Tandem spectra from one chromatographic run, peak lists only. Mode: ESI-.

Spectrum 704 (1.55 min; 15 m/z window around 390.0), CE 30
   Product m/z         I(rel)
=============================
        221.75            100
        146.96             78
         91.76             64
        108.29             63
        107.36             59
         64.60             55
         71.78             51
         54.27             48

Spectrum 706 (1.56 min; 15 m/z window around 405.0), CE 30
   Product m/z         I(rel)
=============================
        146.96            100
        174.96             74
         91.76             68
        101.31             39
        166.11             34
        148.96             33
        176.63             32
        112.23             30
         93.74             29
         72.51             29
        124.86             29
        168.42             29
         64.88             29
        125.03             28
        118.96             28
         50.66             27
         54.98             26
         72.36             26
         53.35             25
         63.48             25

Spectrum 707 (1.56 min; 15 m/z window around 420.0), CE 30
   Product m/z         I(rel)
=============================
        276.71            100
        360.87             92
        218.30             75
         71.40             70
         74.04             69

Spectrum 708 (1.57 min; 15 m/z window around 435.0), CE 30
   Product m/z         I(rel)
=============================
         91.76            100
        174.96             72
        403.35             60
        154.63             56
        411.27             53
        109.40             53
        147.76             49
         78.62             48
        109.32             48
        163.43             47
        203.38             47
         97.55             46
         99.70             43
        114.54             43
         67.53             43
         54.03             43
         88.50             40
         69.86             39

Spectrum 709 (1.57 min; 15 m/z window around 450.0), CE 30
   Product m/z         I(rel)
=============================
        349.12            100
        200.60             94
         88.49             92
         70.43             89
         64.97             84
         66.74             80
         55.76             75
         60.63             75
         61.88             74

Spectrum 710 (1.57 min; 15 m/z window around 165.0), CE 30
   Product m/z         I(rel)
=============================
        132.98            100
        118.96             99
        102.99             54
        130.98             53
        154.95             51
        116.93             50
        165.05             48
        146.96             38
         90.97             37
        150.94             34
        104.99             31
        136.93             28
        115.08             23
         97.06             19
        152.97             19
         59.01             19
        164.94             18
         68.99             17
        121.06             14
        142.92             11
        138.93             11
        103.99             11
        159.07             10
        160.84              9
        122.06              8
        134.96              8
         93.03              8
         94.98              8

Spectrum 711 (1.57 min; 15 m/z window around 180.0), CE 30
   Product m/z         I(rel)
=============================
        146.96            100
        118.96             63
        154.95             21
        168.95             12
        150.94              8
        178.93              7
        174.96              6
        134.99              5
         90.97              5
        164.94              4

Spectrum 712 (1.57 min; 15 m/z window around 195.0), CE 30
   Product m/z         I(rel)
=============================
        164.94            100
         74.02             72
        118.97             44
         90.97             42
        147.03             39
        178.93             31
        166.93             31
        190.04             29
        168.95             26
        154.96             25
        172.98             23
        192.93             19
        178.95             19
        104.99             17
        135.04             16
        168.96             15
        170.94             15
        182.95             15
        138.96             15
        160.98             14
        150.94             14
        182.91             14
        169.96             14
        190.92             13
         92.97             13
        176.93             13
        194.45             12
        126.90             12

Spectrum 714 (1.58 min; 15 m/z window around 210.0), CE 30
   Product m/z         I(rel)
=============================
        180.97            100
        207.01             21
        176.96             18
        144.01             17
        118.97             17
        186.91             17
        182.96             16
        181.97             16
        152.97             15
        164.94             15
        182.91             14
        197.99             14
        178.95             11
        192.93             11
        204.03             11
        168.90              7
        196.94              7
         91.76              7
        148.96              6
        162.95              5
        125.02              5
        132.98              5
        176.94              5
         83.93              5
         89.56              5
        104.99              5

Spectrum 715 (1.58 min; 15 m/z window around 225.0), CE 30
   Product m/z         I(rel)
=============================
        196.94            100
        178.93             34
        192.93             15
        118.96             11
        224.94             10
        146.96             10
        210.90              9
        164.94              8
        197.94              7
        168.95              6
        198.94              6
        204.95              5
        224.91              4
        182.95              4
        212.90              4
        194.93              4

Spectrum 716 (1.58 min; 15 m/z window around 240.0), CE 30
   Product m/z         I(rel)
=============================
        210.90            100
        118.97             89
        192.93             89
        204.95             88
        196.94             85
        194.93             80
        146.96             72
        228.87             65
        224.91             54
        176.96             53
        102.99             49
        206.95             49
        210.96             48
        136.93             44
        212.90             39
         79.96             36
        144.01             32
        178.95             32
        132.98             29
         93.10             28
        130.98             28
         90.28             22
         91.48             21

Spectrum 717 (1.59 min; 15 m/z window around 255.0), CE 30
   Product m/z         I(rel)
=============================
        146.96            100
        220.93             69
        210.90             59
        118.96             55
        192.93             45
        174.95             41
        248.92             35
        102.99             28
        238.90             27
        232.95             25
        120.96             25
        130.98             22
        164.94             21
        255.23             21
        204.95             20
        222.92             17
        224.90             17
        212.90             15
         79.96             12
        214.92             11
        156.90             10
        246.91             10
        132.98             10
        240.90             10
        104.98             10
        148.96             10
         90.97              9
        174.94              9

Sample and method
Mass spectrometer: Thermo Q Exactive Orbitrap
Study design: Affinity purification of His-tagged E. coli essential enzymes and transcription factors overexpressed in E. coli, followed by LC-MS of co-purified endogenous small molecule ligands. Each bait protein was pulled down from cells grown in terrific broth, with standard mixes run for compound identification.
Preparation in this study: His6-tagged bait purified on Ni-NTA magnetic beads, size-exclusion cleanup, ligands released in 80% methanol; C18 reversed-phase LC, Q Exactive Orbitrap, positive and negative full MS 50-1000 m/z at 70,000 resolution.
Run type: standard
Method: negative ion mode, C18 reversed phase
Material: small molecule standard mixes
This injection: chromatography: Reversed phase; Thermo Hypersil GOLD aQ C18 (100 x 2.1mm,1.9um)
Project: The native small molecule interaction landscape of transcription factors and essential enzymes in E. coli
